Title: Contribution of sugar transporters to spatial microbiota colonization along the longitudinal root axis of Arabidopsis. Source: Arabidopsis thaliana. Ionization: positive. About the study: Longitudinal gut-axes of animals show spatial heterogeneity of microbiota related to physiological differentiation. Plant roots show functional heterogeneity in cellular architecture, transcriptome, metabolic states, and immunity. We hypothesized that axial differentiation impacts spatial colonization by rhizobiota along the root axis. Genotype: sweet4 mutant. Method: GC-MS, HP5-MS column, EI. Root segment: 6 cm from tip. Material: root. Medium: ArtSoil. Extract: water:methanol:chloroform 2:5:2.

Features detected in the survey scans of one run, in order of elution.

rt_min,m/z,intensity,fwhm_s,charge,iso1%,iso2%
8.57,189.0,1.7e3,2,-,-,-
8.58,259.0,3.4e3,1,1,25,19
8.58,89.0,2.3e3,2,-,-,-
8.58,136.0,1.5e3,2,-,-,-
8.58,128.0,2.8e3,2,-,-,-
8.58,271.0,1.3e3,1,-,-,-
8.58,180.0,2.9e3,2,-,-,-
8.61,201.1,1.7e3,1,-,-,-
8.62,232.1,2.6e3,1,1,27,-
8.64,128.0,5.0e3,2,-,-,-
8.64,156.1,4.4e3,2,-,-,-
8.64,173.1,5.8e3,1,-,-,-
8.64,84.1,5.8e3,2,-,-,-
8.64,99.1,5.3e3,2,-,-,-
8.64,155.1,3.0e3,2,-,-,-
8.64,98.0,2.7e3,3,-,-,-
8.64,66.9,2.1e3,12,-,-,-
8.64,112.0,2.0e3,3,-,-,-
8.64,82.0,1.7e3,3,-,-,-
8.65,97.0,2.7e3,3,-,-,-
8.65,174.1,2.0e3,2,-,-,-
8.65,101.0,1.2e4,2,-,-,-
8.65,217.1,1.0e4,1,-,-,-
8.65,293.1,7.2e3,1,-,-,-
8.65,294.1,2.6e3,1,-,-,-
8.65,171.0,2.1e3,2,-,-,-
8.65,95.0,1.6e3,3,-,-,-
8.65,175.0,1.1e4,2,-,-,-
8.65,70.1,8.9e3,2,-,-,-
8.65,126.0,8.5e3,3,-,-,-
8.65,113.0,7.4e3,2,-,-,-
8.65,373.1,6.2e3,2,1,34,20
8.65,88.0,3.9e3,2,-,-,-
8.65,143.0,3.5e3,2,-,-,-
8.65,83.0,2.8e3,3,-,-,-
8.65,295.0,2.5e3,2,-,-,-
8.65,184.9,1.7e3,2,-,-,-
8.65,359.0,1.6e3,2,1,40,-
8.65,238.0,1.3e3,1,-,-,-
8.65,157.0,1.3e3,3,-,-,-
8.66,145.0,1.2e4,2,-,-,-
8.66,120.0,1.0e4,2,-,-,-
8.66,297.1,8.0e3,2,-,-,-
8.66,176.0,7.1e3,2,-,-,-
8.66,102.0,6.9e3,2,-,-,-
8.66,161.0,6.9e3,2,-,-,-
8.66,91.0,6.6e3,2,-,-,-
8.66,106.0,5.6e3,2,-,-,-
8.66,89.8,4.9e3,2,-,-,-
8.66,138.9,4.5e3,2,-,-,-
8.66,237.0,3.6e3,2,-,-,-
8.66,251.9,3.2e3,2,-,-,-
8.66,96.0,2.6e3,3,-,-,-
8.66,162.0,2.1e3,2,-,-,-
8.66,312.1,1.6e3,1,-,-,-
8.66,187.0,1.5e3,2,-,-,-
8.66,387.1,4.4e3,1,1,32,26
8.66,93.0,3.2e3,2,-,-,-
8.66,296.1,2.5e3,1,-,-,-
8.66,92.0,2.1e3,2,-,-,-
8.66,311.0,2.0e3,1,-,-,-
8.66,281.0,1.8e3,2,-,-,-
8.66,81.0,1.8e3,3,-,-,-
8.67,111.0,1.8e3,3,-,-,-
8.67,280.0,1.5e3,2,-,-,-
8.67,265.0,1.4e3,2,-,-,-
8.70,238.0,2.1e3,2,-,-,-
8.70,224.0,2.9e3,2,-,-,-
8.70,254.0,2.6e3,2,-,-,-
8.70,175.0,3.0e3,2,-,-,-
8.70,217.0,2.0e3,2,-,-,-
8.71,286.0,2.8e3,2,-,-,-
8.71,146.1,8.2e3,2,-,-,-
8.71,144.0,3.6e3,2,-,-,-
8.73,71.1,6.5e3,2,-,-,-
8.73,99.0,1.9e3,6,-,-,-
8.73,129.0,6.5e3,2,-,-,-
8.73,85.1,5.3e3,2,-,-,-
8.73,116.0,3.9e3,2,-,-,-
8.73,155.9,1.4e3,3,-,-,-
8.73,172.0,1.4e3,3,-,-,-
8.73,157.0,1.3e3,2,-,-,-
8.73,142.0,1.3e3,2,-,-,-
8.73,101.0,5.4e3,2,-,-,-
8.75,120.9,1.6e3,2,-,-,-
8.75,181.0,1.0e4,2,1,13,-
8.75,155.0,7.8e3,2,-,-,-
8.75,137.0,3.2e3,2,1,13,27
8.75,163.0,3.0e3,2,1,17,-
8.75,164.9,1.8e3,2,1,21,-
8.76,171.0,7.0e3,1,-,-,-
8.77,228.0,1.3e3,1,-,-,-
8.78,211.1,5.3e3,2,1,23,9
8.78,83.0,2.5e3,3,-,-,-
8.78,280.0,1.9e3,2,-,-,-
8.78,236.0,1.6e3,2,1,17,-
8.78,68.0,3.2e3,2,-,-,-
8.78,265.0,2.0e3,1,1,28,-
8.79,71.1,5.8e3,2,-,-,-
8.79,185.0,1.5e3,3,-,-,-
8.80,152.9,1.6e3,2,-,-,-
8.80,341.0,2.9e3,1,-,-,-
8.80,429.0,1.5e3,1,1,38,-
8.82,231.1,5.3e3,1,1,23,10
8.83,136.0,7.5e3,2,1,16,8
8.83,106.0,4.9e3,2,-,-,-
8.86,129.0,3.0e3,2,-,-,-
8.86,173.0,2.0e3,1,-,-,-
8.86,117.0,9.4e3,2,-,-,-
8.86,219.1,6.0e3,1,-,-,-
8.86,146.1,4.3e3,1,-,-,-
8.86,232.1,2.2e3,2,1,26,-
8.87,218.1,8.9e3,1,-,-,-
8.87,100.0,4.4e3,2,-,-,-
8.87,220.1,1.6e3,2,-,-,-
8.88,85.1,3.7e3,4,-,-,-
8.89,102.0,3.2e3,2,-,-,-
8.92,341.0,2.6e3,2,1,36,-
8.92,429.0,1.4e3,1,-,-,-
8.93,156.1,3.4e3,1,1,21,-
8.93,160.1,1.4e3,2,-,-,-
8.94,85.1,4.0e3,2,-,-,-
8.94,84.0,1.8e3,2,-,-,-
9.00,203.0,1.8e3,1,-,-,-
9.00,201.0,1.8e3,1,-,-,-
9.00,185.0,1.4e3,2,-,-,-
9.00,117.0,9.6e3,2,-,-,-
9.00,112.0,7.2e3,1,-,-,-
9.00,256.0,5.2e3,1,1,14,9
9.00,132.0,4.4e3,2,-,-,-
9.00,118.0,2.7e3,2,-,-,-
9.00,199.0,2.2e3,3,1,16,-
9.00,68.0,2.0e3,1,-,-,-
9.01,162.0,3.8e3,2,-,-,-
9.01,145.0,1.6e3,2,-,-,-
9.02,86.1,7.6e3,2,-,-,-
9.02,100.0,4.8e3,2,-,-,-
9.02,276.1,4.2e3,1,1,28,-
9.03,133.0,6.4e3,3,-,-,-
9.03,172.0,5.1e3,1,-,-,-
9.03,173.0,3.1e3,2,-,-,-
9.03,129.0,4.0e3,2,-,-,-
9.03,116.0,2.6e3,2,-,-,-
9.03,218.0,1.7e3,2,1,26,-
9.04,183.1,4.1e3,2,-,-,-
9.04,156.1,2.7e3,2,-,-,-
9.04,109.0,1.9e3,2,-,-,-
9.04,111.0,1.6e3,2,-,-,-
9.05,217.1,2.0e3,2,-,-,-
9.08,98.0,2.2e3,2,-,-,-
9.09,175.0,1.7e3,2,-,-,-
9.09,266.9,1.6e3,2,-,-,-
9.09,345.0,1.4e3,2,1,32,-
9.09,431.1,1.0e4,1,1,31,13
9.09,310.9,1.7e3,2,1,34,-
9.09,250.9,1.5e3,2,-,-,-
9.09,192.9,1.4e3,2,1,23,-
9.09,191.0,1.9e3,2,-,-,-
9.09,162.9,1.3e3,1,-,-,-
9.09,413.1,1.3e3,1,-,-,-
9.10,116.0,5.7e3,2,-,-,-
9.10,101.0,2.0e3,4,-,-,-
9.11,240.0,2.0e3,2,-,-,-
9.11,144.0,1.8e3,2,-,-,-
9.13,185.0,2.0e3,2,-,-,-
9.14,83.0,2.2e3,2,-,-,-
9.14,99.0,1.9e3,2,-,-,-
9.14,71.1,9.5e3,2,-,-,-
9.14,85.1,6.8e3,2,-,-,-
9.14,113.0,4.4e3,2,-,-,-
9.14,70.0,2.5e3,2,-,-,-
9.14,203.0,2.4e3,1,-,-,-
9.14,84.0,2.1e3,2,-,-,-
9.14,155.1,1.4e3,1,-,-,-
9.14,254.1,3.5e3,2,1,26,-
9.14,239.0,2.0e3,1,-,-,-
9.15,136.0,1.4e3,2,-,-,-
9.16,180.0,3.0e3,2,1,19,-
9.19,129.0,3.1e3,2,-,-,-
9.20,98.0,1.4e3,2,-,-,-
9.22,183.0,2.2e3,2,-,-,-
9.22,221.0,1.7e3,2,-,-,-
9.24,71.1,3.1e3,3,-,-,-
9.25,115.0,3.0e3,2,-,-,-
9.25,281.0,1.7e3,2,1,31,26
9.26,129.0,2.1e3,2,-,-,-
9.26,178.9,2.3e3,2,1,18,-
9.26,144.0,1.9e3,1,-,-,-
9.27,100.0,7.4e3,2,-,-,-
9.27,202.0,4.0e3,1,1,19,17
9.27,200.0,1.6e3,1,-,-,-
9.27,186.0,3.0e3,1,1,18,-
9.27,218.0,1.4e3,1,-,-,-
9.28,189.1,5.1e3,2,-,-,-
9.28,292.1,4.4e3,1,1,29,15
9.28,102.0,1.9e3,3,-,-,-
9.28,205.0,1.7e3,2,-,-,-
9.28,190.0,1.4e3,2,-,-,-
9.28,183.0,1.5e3,2,-,-,-
9.29,103.0,4.8e3,3,-,-,-
